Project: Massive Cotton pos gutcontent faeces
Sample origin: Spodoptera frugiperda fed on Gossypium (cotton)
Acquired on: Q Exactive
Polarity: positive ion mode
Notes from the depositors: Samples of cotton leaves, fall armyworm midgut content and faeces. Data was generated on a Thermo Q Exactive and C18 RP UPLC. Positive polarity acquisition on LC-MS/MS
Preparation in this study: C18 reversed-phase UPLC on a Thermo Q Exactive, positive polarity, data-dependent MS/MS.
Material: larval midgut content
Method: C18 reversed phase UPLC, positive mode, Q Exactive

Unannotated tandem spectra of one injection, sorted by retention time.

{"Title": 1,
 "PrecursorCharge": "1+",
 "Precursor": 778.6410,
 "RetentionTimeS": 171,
 "peaks": {"458.770": 3, "442.796": 5, "374.809": 2, "358.835": 6, "290.847": 70, "274.873": 21, "206.886": 93, "190.912": 9, "122.925": 100}}

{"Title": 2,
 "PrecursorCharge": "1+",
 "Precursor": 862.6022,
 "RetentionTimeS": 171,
 "peaks": {"526.757": 2, "458.769": 8, "442.798": 9, "358.836": 6, "290.847": 72, "274.873": 24, "211.801": 2, "206.886": 100, "190.912": 6, "122.925": 73}}

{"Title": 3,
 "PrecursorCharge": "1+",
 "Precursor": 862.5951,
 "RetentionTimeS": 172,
 "peaks": {"442.797": 8, "292.845": 29, "290.847": 66, "276.872": 8, "274.873": 24, "208.884": 35, "206.886": 100, "190.912": 9, "124.923": 21, "122.925": 94}}

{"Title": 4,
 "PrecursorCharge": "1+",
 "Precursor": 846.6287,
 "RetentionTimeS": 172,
 "peaks": {"656.999": 4, "442.795": 14, "426.821": 8, "358.834": 10, "290.847": 71, "274.873": 46, "206.886": 79, "190.912": 19, "124.923": 4, "122.925": 100}}

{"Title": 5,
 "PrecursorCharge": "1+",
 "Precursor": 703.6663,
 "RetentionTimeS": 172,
 "peaks": {"458.769": 7, "305.032": 6, "292.847": 12, "290.848": 37, "274.874": 10, "231.813": 6, "208.884": 13, "206.886": 62, "124.923": 11, "122.925": 100}}

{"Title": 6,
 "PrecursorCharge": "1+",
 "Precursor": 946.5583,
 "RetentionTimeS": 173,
 "peaks": {"460.768": 9, "444.794": 12, "442.796": 11, "292.845": 38, "290.847": 69, "274.873": 19, "208.884": 29, "206.886": 100, "124.923": 21, "122.925": 89}}

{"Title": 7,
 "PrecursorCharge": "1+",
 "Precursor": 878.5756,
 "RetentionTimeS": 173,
 "peaks": {"621.458": 2, "458.771": 16, "381.898": 3, "374.808": 8, "336.843": 6, "290.847": 90, "208.884": 3, "206.886": 100, "124.923": 3, "122.925": 75}}

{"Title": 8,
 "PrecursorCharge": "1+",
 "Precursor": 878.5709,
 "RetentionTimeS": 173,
 "peaks": {"460.769": 7, "458.769": 13, "376.806": 4, "374.808": 5, "292.845": 32, "290.847": 75, "208.884": 30, "206.886": 100, "124.923": 13, "122.925": 83}}

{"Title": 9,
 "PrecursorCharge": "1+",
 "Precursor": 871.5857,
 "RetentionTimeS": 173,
 "peaks": {"460.764": 7, "458.768": 8, "414.009": 7, "292.845": 13, "290.848": 51, "274.873": 11, "208.884": 14, "206.886": 77, "124.923": 8, "122.925": 100}}

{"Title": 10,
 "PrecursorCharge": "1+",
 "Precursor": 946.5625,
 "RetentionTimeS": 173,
 "peaks": {"526.757": 6, "458.770": 21, "442.797": 12, "374.809": 6, "358.834": 6, "290.847": 82, "274.874": 21, "206.886": 100, "190.912": 8, "122.925": 89}}

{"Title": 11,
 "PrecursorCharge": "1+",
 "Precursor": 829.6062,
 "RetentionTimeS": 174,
 "peaks": {"571.208": 8, "292.846": 10, "290.847": 44, "274.873": 10, "227.779": 7, "208.884": 18, "206.886": 85, "206.176": 7, "124.923": 13, "122.925": 100}}

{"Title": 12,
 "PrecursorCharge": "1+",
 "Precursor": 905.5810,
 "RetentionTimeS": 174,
 "peaks": {"761.889": 7, "316.210": 8, "292.846": 10, "290.848": 40, "274.873": 26, "217.257": 13, "208.884": 20, "206.886": 94, "124.923": 8, "122.925": 100}}

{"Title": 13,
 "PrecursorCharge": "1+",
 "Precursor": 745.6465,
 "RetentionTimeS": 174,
 "peaks": {"591.295": 7, "442.792": 10, "292.846": 12, "290.847": 43, "274.874": 10, "208.883": 19, "206.886": 74, "190.912": 10, "124.923": 14, "122.925": 100}}

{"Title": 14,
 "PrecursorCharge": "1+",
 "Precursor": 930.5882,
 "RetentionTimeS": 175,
 "peaks": {"458.770": 8, "442.796": 20, "358.835": 15, "329.272": 7, "290.848": 71, "274.873": 45, "206.886": 97, "190.912": 16, "124.923": 7, "122.925": 100}}

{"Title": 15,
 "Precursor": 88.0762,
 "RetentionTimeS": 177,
 "peaks": {"88.076": 21, "71.050": 100, "70.066": 13, "60.045": 4}}

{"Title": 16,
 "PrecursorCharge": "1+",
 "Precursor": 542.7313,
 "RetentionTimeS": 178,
 "peaks": {"290.847": 31, "206.886": 98, "122.925": 100}}

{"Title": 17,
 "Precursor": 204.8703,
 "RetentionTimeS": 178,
 "peaks": {"204.871": 15, "181.950": 5, "163.940": 13, "121.917": 4, "94.930": 100}}

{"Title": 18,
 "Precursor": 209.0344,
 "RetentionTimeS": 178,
 "peaks": {"209.034": 25, "192.069": 4, "173.074": 2, "163.988": 4, "153.993": 70, "135.982": 6, "124.923": 100, "122.925": 48, "121.967": 4, "72.045": 3}}

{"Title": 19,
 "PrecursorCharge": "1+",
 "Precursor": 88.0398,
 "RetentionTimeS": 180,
 "peaks": {"88.040": 5, "71.050": 100, "70.066": 18, "60.939": 2, "60.045": 4}}

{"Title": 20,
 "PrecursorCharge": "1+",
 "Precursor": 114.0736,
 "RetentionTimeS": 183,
 "peaks": {"91.058": 75, "90.948": 25, "73.048": 68, "72.938": 100, "52.900": 5}}

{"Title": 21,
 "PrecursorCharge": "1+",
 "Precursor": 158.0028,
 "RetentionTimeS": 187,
 "peaks": {"139.963": 5, "129.979": 11, "125.003": 100, "111.969": 52, "106.992": 71, "97.008": 17, "95.974": 9, "84.960": 11, "78.998": 11, "70.943": 7}}

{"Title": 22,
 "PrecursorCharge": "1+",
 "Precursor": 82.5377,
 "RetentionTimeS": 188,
 "peaks": {"71.530": 8, "71.030": 100, "62.025": 37, "61.429": 4, "59.522": 5, "55.055": 4, "53.829": 4}}

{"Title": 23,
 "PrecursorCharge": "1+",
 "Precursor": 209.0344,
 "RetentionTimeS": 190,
 "peaks": {"209.035": 42, "192.069": 31, "191.084": 7, "191.041": 9, "185.969": 6, "185.928": 8, "173.074": 13, "153.993": 100, "120.048": 6, "72.045": 12}}

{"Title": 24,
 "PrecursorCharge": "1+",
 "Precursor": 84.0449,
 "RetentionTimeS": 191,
 "peaks": {"84.045": 100, "72.029": 4, "56.050": 32}}

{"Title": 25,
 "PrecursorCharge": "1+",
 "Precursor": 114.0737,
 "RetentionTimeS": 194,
 "peaks": {"108.959": 3, "96.081": 5, "91.058": 83, "91.001": 3, "90.948": 30, "79.055": 3, "75.027": 2, "73.047": 70, "72.938": 100, "68.050": 5}}

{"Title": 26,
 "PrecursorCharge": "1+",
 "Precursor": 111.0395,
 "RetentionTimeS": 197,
 "peaks": {"97.010": 15, "88.005": 100, "79.019": 3, "79.000": 19, "78.101": 2, "70.066": 12, "69.045": 3, "56.966": 4, "55.055": 2, "55.019": 3}}

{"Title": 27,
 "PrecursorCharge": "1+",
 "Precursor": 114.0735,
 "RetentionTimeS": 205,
 "peaks": {"108.959": 4, "96.081": 3, "91.058": 100, "90.948": 24, "86.012": 4, "79.055": 5, "73.047": 79, "72.938": 96, "69.071": 3, "68.050": 8}}

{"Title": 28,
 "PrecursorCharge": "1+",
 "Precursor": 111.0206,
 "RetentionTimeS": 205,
 "peaks": {"97.010": 15, "93.071": 2, "88.005": 100, "83.061": 5, "79.018": 3, "79.000": 9, "70.013": 2, "69.045": 3, "56.965": 3, "55.055": 2}}

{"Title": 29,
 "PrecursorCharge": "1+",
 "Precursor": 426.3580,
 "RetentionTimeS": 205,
 "peaks": {"423.153": 2, "304.803": 3, "225.915": 3, "184.073": 11, "167.056": 100, "149.045": 55, "142.044": 3, "104.107": 5}}

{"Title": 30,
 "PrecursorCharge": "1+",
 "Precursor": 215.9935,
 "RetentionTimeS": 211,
 "peaks": {"208.014": 100, "194.983": 26, "190.004": 33, "176.997": 18, "176.972": 96, "174.021": 45, "166.988": 46, "148.977": 38, "128.951": 29, "114.983": 15}}

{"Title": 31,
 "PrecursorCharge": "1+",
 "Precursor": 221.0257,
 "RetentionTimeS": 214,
 "peaks": {"195.047": 7, "193.012": 8, "177.036": 100, "175.001": 18, "162.007": 11, "160.993": 13, "152.041": 18, "143.997": 13, "141.025": 8, "133.975": 17}}

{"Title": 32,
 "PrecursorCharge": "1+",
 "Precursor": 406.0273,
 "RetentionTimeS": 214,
 "peaks": {"273.027": 63, "262.011": 65, "258.016": 42, "219.005": 61, "215.010": 44, "203.994": 100, "203.010": 82, "202.002": 91, "175.999": 43, "174.968": 87}}

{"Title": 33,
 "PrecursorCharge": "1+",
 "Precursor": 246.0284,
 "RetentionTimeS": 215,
 "peaks": {"218.981": 75, "205.002": 51, "192.007": 70, "187.056": 76, "173.996": 50, "161.996": 54, "146.030": 100, "143.985": 51, "128.019": 36, "101.964": 61}}

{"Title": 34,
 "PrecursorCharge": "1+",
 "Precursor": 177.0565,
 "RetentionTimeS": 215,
 "peaks": {"160.057": 12, "159.969": 8, "131.974": 28, "118.033": 16, "115.980": 23, "75.028": 9, "74.024": 15, "62.044": 26, "62.037": 19, "61.040": 100}}

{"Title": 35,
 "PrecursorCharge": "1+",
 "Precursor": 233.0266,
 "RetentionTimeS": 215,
 "peaks": {"233.027": 100, "179.061": 4, "161.996": 5, "161.059": 5, "161.052": 12, "143.986": 4, "143.047": 4, "116.070": 4, "86.097": 9, "60.045": 8}}

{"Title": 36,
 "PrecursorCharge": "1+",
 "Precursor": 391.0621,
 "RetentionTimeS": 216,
 "peaks": {"231.051": 40, "219.051": 13, "215.009": 27, "189.030": 19, "177.030": 65, "171.019": 19, "159.019": 100, "128.013": 13, "116.997": 12, "98.987": 34}}

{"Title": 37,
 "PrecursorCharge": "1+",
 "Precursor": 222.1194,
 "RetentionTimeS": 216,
 "peaks": {"208.014": 77, "190.004": 22, "181.057": 6, "178.040": 13, "177.062": 30, "166.987": 12, "148.977": 11, "134.056": 47, "117.030": 19, "61.040": 100}}

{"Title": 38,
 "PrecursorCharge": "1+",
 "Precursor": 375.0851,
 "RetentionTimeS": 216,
 "peaks": {"233.084": 16, "215.074": 39, "203.074": 13, "199.044": 100, "179.063": 23, "172.068": 23, "161.052": 88, "143.041": 36, "139.011": 42, "83.022": 97}}

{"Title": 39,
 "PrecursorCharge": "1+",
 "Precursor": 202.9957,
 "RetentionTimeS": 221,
 "peaks": {"193.003": 51, "174.993": 14, "166.988": 20, "162.007": 81, "148.977": 13, "143.997": 80, "133.975": 17, "131.974": 31, "97.992": 11, "84.960": 100}}

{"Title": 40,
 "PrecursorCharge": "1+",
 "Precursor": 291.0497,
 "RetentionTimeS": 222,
 "peaks": {"250.023": 35, "232.013": 100, "229.019": 34, "214.002": 91, "208.997": 37, "190.987": 48, "172.976": 36, "157.035": 22, "116.002": 19, "97.992": 20}}

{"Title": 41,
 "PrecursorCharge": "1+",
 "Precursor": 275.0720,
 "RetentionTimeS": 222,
 "peaks": {"234.046": 44, "216.035": 68, "198.025": 6, "188.041": 77, "172.046": 33, "170.030": 53, "162.061": 27, "154.035": 14, "144.051": 100, "126.040": 27}}

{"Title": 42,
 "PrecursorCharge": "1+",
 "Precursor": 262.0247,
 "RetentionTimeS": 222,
 "peaks": {"203.034": 15, "202.988": 36, "193.003": 100, "174.993": 30, "166.988": 19, "162.008": 74, "148.977": 19, "143.997": 98, "131.975": 27, "84.960": 22}}

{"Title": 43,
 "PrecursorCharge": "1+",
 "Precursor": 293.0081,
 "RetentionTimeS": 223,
 "peaks": {"247.003": 20, "202.987": 12, "200.997": 13, "195.008": 40, "193.003": 26, "176.998": 100, "175.018": 26, "149.039": 75, "149.003": 17, "123.024": 10}}

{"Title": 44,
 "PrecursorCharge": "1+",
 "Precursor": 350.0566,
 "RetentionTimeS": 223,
 "peaks": {"291.020": 100, "273.009": 57, "254.998": 15, "232.013": 17, "229.020": 77, "201.025": 42, "173.030": 22, "157.035": 33, "144.051": 14, "129.040": 18}}

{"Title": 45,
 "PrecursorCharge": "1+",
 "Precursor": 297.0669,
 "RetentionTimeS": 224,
 "peaks": {"279.232": 4, "238.030": 13, "220.020": 4, "210.035": 3, "196.020": 4, "192.025": 28, "178.009": 5, "166.046": 100, "148.035": 9, "140.030": 6}}

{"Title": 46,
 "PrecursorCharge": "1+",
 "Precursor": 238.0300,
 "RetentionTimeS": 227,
 "peaks": {"210.010": 11, "208.014": 19, "196.020": 8, "192.025": 6, "190.003": 7, "178.009": 8, "176.972": 8, "166.046": 100, "140.030": 17, "122.020": 4}}

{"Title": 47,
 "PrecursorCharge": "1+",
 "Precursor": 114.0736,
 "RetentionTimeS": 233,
 "peaks": {"96.081": 6, "91.058": 100, "90.948": 28, "84.108": 4, "79.055": 5, "73.047": 88, "72.938": 69}}

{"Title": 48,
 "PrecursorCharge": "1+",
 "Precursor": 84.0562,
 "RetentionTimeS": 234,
 "peaks": {"84.056": 100, "63.971": 4, "59.049": 5, "56.050": 25}}

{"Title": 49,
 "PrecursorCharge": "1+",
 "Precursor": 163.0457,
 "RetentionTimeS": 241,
 "peaks": {"163.046": 67, "140.030": 100, "138.034": 4, "122.020": 10, "101.097": 4, "89.060": 7, "85.964": 4, "84.960": 9, "57.071": 4, "55.055": 3}}

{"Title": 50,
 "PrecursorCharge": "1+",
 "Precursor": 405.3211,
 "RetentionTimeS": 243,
 "peaks": {"405.322": 34, "386.951": 3, "368.032": 3, "256.890": 3, "254.186": 3, "216.906": 5, "171.014": 5, "169.035": 100, "151.024": 51, "135.030": 6}}

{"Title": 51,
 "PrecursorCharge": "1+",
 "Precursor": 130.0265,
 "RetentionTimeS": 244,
 "peaks": {"120.024": 22, "113.000": 5, "97.008": 58, "84.045": 100, "78.998": 20}}

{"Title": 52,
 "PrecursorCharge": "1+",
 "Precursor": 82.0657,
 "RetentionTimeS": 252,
 "peaks": {"82.066": 16, "80.058": 6, "78.009": 4, "71.030": 5, "67.990": 21, "60.894": 4, "53.998": 16, "53.003": 100}}

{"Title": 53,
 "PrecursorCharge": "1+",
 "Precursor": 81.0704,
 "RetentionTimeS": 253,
 "peaks": {"81.070": 100, "79.055": 64, "66.047": 2, "65.039": 3, "53.039": 10}}

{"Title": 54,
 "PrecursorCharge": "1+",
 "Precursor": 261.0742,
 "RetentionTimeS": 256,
 "peaks": {"219.966": 45, "205.951": 20, "185.985": 22, "176.981": 100, "173.961": 20, "161.961": 34, "159.969": 25, "145.966": 32, "141.959": 47, "135.945": 32}}

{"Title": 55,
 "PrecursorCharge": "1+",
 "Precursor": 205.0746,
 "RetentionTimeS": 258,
 "peaks": {"187.082": 7, "176.972": 10, "163.028": 12, "146.030": 15, "136.953": 13, "135.970": 24, "128.951": 7, "118.943": 19, "102.971": 10, "84.960": 100}}

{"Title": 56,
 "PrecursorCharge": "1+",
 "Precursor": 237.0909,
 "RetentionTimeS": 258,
 "peaks": {"203.996": 16, "177.980": 54, "173.013": 18, "159.969": 100, "152.998": 20, "134.987": 13, "132.987": 35, "125.003": 14, "115.980": 13, "106.992": 16}}

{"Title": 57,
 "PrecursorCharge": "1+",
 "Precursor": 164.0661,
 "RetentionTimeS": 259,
 "peaks": {"146.030": 94, "128.019": 30, "122.020": 100, "119.975": 13, "118.967": 6, "118.035": 11, "116.952": 9, "104.009": 5, "100.025": 11, "84.960": 18}}

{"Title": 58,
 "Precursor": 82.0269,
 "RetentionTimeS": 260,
 "peaks": {"80.058": 7, "78.009": 5, "67.990": 13, "66.032": 3, "54.011": 6, "53.998": 20, "53.003": 100}}

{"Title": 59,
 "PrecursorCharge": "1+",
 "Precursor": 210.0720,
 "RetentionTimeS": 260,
 "peaks": {"208.014": 7, "193.034": 8, "175.024": 47, "168.025": 33, "157.013": 51, "150.014": 12, "147.029": 52, "140.030": 14, "139.003": 27, "129.019": 100}}

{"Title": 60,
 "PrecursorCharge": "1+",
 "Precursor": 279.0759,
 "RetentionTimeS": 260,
 "peaks": {"261.009": 8, "219.019": 11, "209.965": 7, "203.995": 24, "177.980": 48, "173.014": 30, "159.969": 100, "149.024": 32, "115.980": 12, "57.071": 7}}

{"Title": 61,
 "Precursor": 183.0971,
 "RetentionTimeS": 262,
 "peaks": {"159.969": 27, "142.026": 5, "141.959": 35, "131.975": 20, "113.964": 100, "99.004": 81, "97.969": 22, "80.993": 8, "72.938": 11, "56.943": 5}}

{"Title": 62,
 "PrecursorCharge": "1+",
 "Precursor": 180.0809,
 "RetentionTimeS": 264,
 "peaks": {"162.007": 58, "143.997": 54, "138.034": 100, "133.975": 41, "120.024": 13, "117.980": 6, "116.002": 6, "102.971": 6, "97.992": 9, "84.960": 73}}

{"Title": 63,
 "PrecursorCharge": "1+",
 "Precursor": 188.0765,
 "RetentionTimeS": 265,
 "peaks": {"164.040": 17, "147.050": 21, "147.031": 14, "146.030": 100, "128.019": 51, "118.035": 16, "110.009": 9, "105.004": 21, "100.025": 14, "86.993": 20}}

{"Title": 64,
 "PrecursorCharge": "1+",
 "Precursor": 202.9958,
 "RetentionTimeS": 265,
 "peaks": {"180.018": 6, "179.980": 9, "162.007": 75, "161.969": 9, "143.997": 84, "133.975": 61, "116.002": 7, "102.970": 12, "97.992": 8, "84.960": 100}}

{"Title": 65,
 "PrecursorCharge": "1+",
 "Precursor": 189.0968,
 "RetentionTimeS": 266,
 "peaks": {"165.061": 12, "148.028": 22, "147.050": 49, "147.031": 15, "129.020": 9, "123.014": 12, "121.973": 9, "105.004": 100, "86.993": 75, "68.983": 14}}

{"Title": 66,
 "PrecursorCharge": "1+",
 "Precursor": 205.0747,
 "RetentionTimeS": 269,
 "peaks": {"187.082": 8, "176.972": 8, "163.028": 11, "146.030": 13, "136.953": 15, "135.970": 19, "128.951": 6, "118.943": 20, "102.971": 10, "84.960": 100}}

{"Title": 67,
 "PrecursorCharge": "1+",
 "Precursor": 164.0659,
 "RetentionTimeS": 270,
 "peaks": {"146.030": 80, "128.019": 24, "122.020": 100, "121.966": 6, "119.975": 13, "118.968": 8, "118.035": 11, "116.952": 10, "100.025": 8, "84.960": 16}}

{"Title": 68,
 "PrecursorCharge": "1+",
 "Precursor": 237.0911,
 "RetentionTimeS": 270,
 "peaks": {"213.923": 15, "203.995": 17, "177.980": 45, "173.013": 16, "159.969": 100, "152.997": 19, "132.987": 14, "125.003": 17, "115.980": 12, "106.992": 16}}

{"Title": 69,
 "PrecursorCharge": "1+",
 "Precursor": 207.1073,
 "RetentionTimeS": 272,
 "peaks": {"165.061": 23, "148.028": 6, "147.050": 100, "147.031": 15, "146.030": 5, "137.968": 10, "105.004": 45, "88.953": 7, "86.993": 51, "84.960": 6}}

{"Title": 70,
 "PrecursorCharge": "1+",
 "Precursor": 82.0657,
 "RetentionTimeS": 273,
 "peaks": {"82.066": 13, "80.058": 7, "71.030": 7, "68.012": 5, "67.990": 15, "53.998": 23, "53.003": 100}}

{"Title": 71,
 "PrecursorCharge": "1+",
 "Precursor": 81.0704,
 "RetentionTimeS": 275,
 "peaks": {"81.071": 100, "79.055": 67, "65.039": 3, "53.039": 14}}

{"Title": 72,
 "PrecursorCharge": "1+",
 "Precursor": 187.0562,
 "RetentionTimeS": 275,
 "peaks": {"164.040": 16, "163.965": 15, "146.030": 100, "145.035": 11, "128.019": 26, "119.975": 42, "118.968": 15, "117.960": 12, "116.952": 20, "84.960": 14}}

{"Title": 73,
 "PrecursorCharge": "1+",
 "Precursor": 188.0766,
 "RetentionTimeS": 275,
 "peaks": {"164.040": 19, "147.050": 29, "147.031": 14, "146.030": 100, "128.019": 60, "118.035": 17, "110.009": 9, "105.004": 22, "100.025": 9, "86.993": 23}}

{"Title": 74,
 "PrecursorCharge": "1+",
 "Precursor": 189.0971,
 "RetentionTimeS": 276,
 "peaks": {"165.061": 13, "148.027": 17, "147.050": 50, "147.031": 17, "129.020": 10, "123.014": 13, "121.973": 10, "105.004": 100, "86.993": 82, "68.983": 15}}

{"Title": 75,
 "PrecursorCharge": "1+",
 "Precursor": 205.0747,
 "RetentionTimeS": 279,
 "peaks": {"187.082": 15, "176.972": 12, "163.028": 16, "136.953": 19, "135.970": 24, "128.951": 8, "118.943": 29, "102.971": 9, "90.948": 8, "84.960": 100}}

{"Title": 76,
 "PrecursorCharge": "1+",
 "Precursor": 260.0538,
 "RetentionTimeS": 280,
 "peaks": {"219.031": 26, "218.007": 100, "203.995": 18, "201.021": 17, "199.997": 65, "177.980": 33, "175.984": 9, "174.985": 9, "173.013": 15, "159.969": 69}}

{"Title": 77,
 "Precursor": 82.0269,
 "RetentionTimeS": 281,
 "peaks": {"80.058": 10, "78.009": 5, "67.990": 15, "53.998": 9, "53.003": 100}}

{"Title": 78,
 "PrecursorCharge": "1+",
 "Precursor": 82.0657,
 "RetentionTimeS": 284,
 "peaks": {"82.066": 13, "77.951": 5, "71.030": 7, "67.990": 19, "53.998": 20, "53.003": 100}}

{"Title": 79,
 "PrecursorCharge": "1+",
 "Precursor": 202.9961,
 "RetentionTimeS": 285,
 "peaks": {"179.980": 15, "162.007": 66, "161.970": 8, "151.985": 9, "143.997": 72, "135.990": 8, "133.975": 69, "113.964": 8, "102.971": 10, "84.960": 100}}

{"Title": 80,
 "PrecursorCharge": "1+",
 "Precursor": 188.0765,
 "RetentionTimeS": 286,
 "peaks": {"164.040": 13, "147.050": 36, "147.031": 11, "146.030": 100, "128.020": 64, "118.035": 16, "110.009": 14, "105.004": 32, "100.025": 10, "86.993": 33}}

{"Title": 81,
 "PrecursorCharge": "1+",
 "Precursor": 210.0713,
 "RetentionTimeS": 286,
 "peaks": {"186.965": 20, "175.024": 39, "168.025": 86, "157.013": 38, "150.014": 31, "147.029": 62, "140.030": 31, "139.002": 25, "129.019": 100, "55.935": 18}}

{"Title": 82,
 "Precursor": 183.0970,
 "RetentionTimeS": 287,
 "peaks": {"159.969": 27, "141.959": 36, "131.974": 21, "113.964": 100, "99.004": 53, "97.969": 18, "90.948": 3, "80.993": 5, "72.938": 12, "56.943": 5}}

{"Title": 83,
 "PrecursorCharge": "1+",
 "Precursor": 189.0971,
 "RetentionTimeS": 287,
 "peaks": {"165.061": 14, "148.027": 14, "147.050": 42, "147.031": 14, "129.020": 12, "123.014": 12, "121.973": 8, "105.004": 100, "86.993": 68, "68.983": 15}}

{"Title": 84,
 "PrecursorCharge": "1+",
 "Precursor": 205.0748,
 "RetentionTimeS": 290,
 "peaks": {"187.082": 14, "176.972": 13, "163.028": 10, "146.030": 9, "136.953": 27, "135.970": 22, "128.951": 11, "118.943": 33, "102.971": 9, "84.960": 100}}

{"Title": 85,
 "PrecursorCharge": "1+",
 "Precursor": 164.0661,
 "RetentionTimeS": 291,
 "peaks": {"146.030": 65, "128.019": 21, "122.020": 100, "119.975": 19, "118.968": 11, "118.035": 11, "117.960": 6, "116.952": 7, "104.009": 9, "84.960": 16}}

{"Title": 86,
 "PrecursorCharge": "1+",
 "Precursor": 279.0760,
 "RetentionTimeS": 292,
 "peaks": {"261.009": 8, "219.019": 11, "209.964": 9, "203.996": 23, "194.943": 11, "177.980": 56, "173.014": 23, "159.969": 100, "149.024": 51, "115.980": 12}}

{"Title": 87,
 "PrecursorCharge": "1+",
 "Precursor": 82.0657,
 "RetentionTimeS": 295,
 "peaks": {"82.066": 21, "80.058": 7, "67.990": 11, "53.998": 16, "53.003": 100}}

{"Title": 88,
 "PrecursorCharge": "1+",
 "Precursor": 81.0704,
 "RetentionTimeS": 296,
 "peaks": {"81.070": 100, "79.055": 61, "59.981": 2, "53.039": 13}}

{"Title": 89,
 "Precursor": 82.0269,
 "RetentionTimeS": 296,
 "peaks": {"78.009": 7, "73.101": 5, "71.030": 6, "67.990": 16, "54.011": 5, "53.998": 22, "53.003": 100}}

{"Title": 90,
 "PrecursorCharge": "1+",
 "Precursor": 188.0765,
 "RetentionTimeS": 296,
 "peaks": {"164.040": 16, "147.050": 44, "147.030": 14, "146.030": 100, "128.019": 76, "118.035": 14, "110.009": 15, "105.004": 43, "100.025": 13, "86.993": 34}}

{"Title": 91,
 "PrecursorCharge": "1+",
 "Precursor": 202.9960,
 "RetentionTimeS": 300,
 "peaks": {"184.970": 13, "179.980": 15, "162.008": 65, "161.970": 9, "151.985": 8, "143.997": 66, "133.975": 71, "102.971": 9, "97.992": 8, "84.960": 100}}

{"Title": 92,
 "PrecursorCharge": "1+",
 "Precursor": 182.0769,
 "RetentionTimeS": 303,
 "peaks": {"163.941": 10, "158.972": 6, "140.962": 10, "140.030": 100, "135.970": 8, "122.019": 6, "119.975": 5, "112.967": 11, "96.972": 9, "84.960": 7}}

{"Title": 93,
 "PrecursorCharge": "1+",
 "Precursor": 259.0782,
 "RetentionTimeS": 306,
 "peaks": {"218.007": 4, "217.031": 8, "217.012": 6, "199.997": 10, "181.056": 5, "174.985": 100, "157.974": 5, "156.974": 16, "139.963": 12, "133.950": 4}}

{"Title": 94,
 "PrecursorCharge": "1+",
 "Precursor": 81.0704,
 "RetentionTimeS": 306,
 "peaks": {"81.070": 100, "79.055": 70, "69.900": 3, "53.039": 10, "51.024": 3}}

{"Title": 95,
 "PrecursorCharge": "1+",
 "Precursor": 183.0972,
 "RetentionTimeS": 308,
 "peaks": {"159.969": 26, "141.959": 33, "131.974": 21, "113.964": 100, "99.004": 27, "97.969": 18, "90.948": 4, "80.993": 3, "72.938": 11, "56.943": 4}}

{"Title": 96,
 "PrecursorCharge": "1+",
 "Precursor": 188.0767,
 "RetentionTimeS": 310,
 "peaks": {"165.061": 18, "147.050": 74, "147.031": 20, "146.030": 96, "128.020": 100, "118.035": 22, "110.009": 22, "105.004": 60, "100.025": 17, "86.993": 46}}

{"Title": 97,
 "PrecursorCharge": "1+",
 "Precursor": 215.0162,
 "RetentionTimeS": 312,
 "peaks": {"215.016": 100, "196.920": 13, "196.006": 8, "158.974": 8, "155.975": 11, "116.967": 7, "116.071": 9, "109.102": 8, "95.086": 11, "52.017": 7}}

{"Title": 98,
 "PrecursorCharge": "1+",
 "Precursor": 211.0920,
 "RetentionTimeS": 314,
 "peaks": {"169.035": 6, "147.050": 15, "128.019": 26, "126.998": 70, "110.009": 9, "108.988": 7, "99.004": 100, "95.086": 7, "86.993": 9, "80.993": 17}}

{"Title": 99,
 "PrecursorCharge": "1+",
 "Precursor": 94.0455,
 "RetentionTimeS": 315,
 "peaks": {"83.955": 3, "80.035": 4, "71.030": 100, "62.024": 44}}

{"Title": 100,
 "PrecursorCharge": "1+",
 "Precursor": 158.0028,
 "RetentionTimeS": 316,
 "peaks": {"139.964": 11, "129.979": 21, "125.003": 100, "111.969": 74, "106.992": 72, "97.008": 21, "95.974": 14, "78.998": 10, "70.942": 8, "56.966": 13}}
